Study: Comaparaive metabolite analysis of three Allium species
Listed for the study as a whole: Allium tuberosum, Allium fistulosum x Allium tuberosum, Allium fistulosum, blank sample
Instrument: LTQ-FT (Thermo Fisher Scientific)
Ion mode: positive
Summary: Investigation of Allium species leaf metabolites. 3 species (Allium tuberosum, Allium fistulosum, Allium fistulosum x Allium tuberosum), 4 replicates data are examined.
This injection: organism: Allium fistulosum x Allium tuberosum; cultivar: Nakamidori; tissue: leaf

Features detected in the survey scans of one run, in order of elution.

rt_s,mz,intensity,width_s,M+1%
7,309.999,5.2e5,6,-
7,308.002,4.7e5,8,-
16,235.181,3.8e5,26,17
19,235.181,4.3e5,11,15
19,311.995,2.7e5,27,10
20,308.001,7.1e5,44,13
32,235.181,3.2e5,14,-
37,309.998,4.8e5,14,-
40,308.002,5.1e5,11,-
51,308.002,7.0e5,5,13
51,235.181,4.1e5,5,-
51,311.995,2.5e5,24,-
63,235.181,3.8e5,11,13
70,308.001,7.9e5,15,-
70,311.995,2.8e5,18,-
72,309.998,8.3e5,8,-
73,308.002,4.8e5,15,-
76,235.181,4.4e5,14,12
79,311.996,1.8e5,21,-
84,309.998,5.6e5,14,-
84,235.181,3.6e5,23,-
87,308.001,4.6e5,6,14
99,308.002,4.5e5,8,-
99,235.181,3.4e5,23,13
114,309.999,4.6e5,11,15
125,308.002,4.2e5,6,-
131,308.001,8.6e5,6,13
131,235.181,5.0e5,26,12
131,311.996,3.5e5,11,10
143,308.001,5.8e5,6,-
153,308.001,1.2e6,11,11
153,811.421,1.2e6,7,7
153,609.272,8.9e5,24,27
153,235.181,5.1e5,10,17
153,311.995,4.5e5,7,-
153,540.614,1.7e5,6,85
153,265.954,1.4e5,6,-
153,553.598,1.4e5,6,-
153,376.039,1.2e5,15,-
155,308.002,5.3e5,8,25
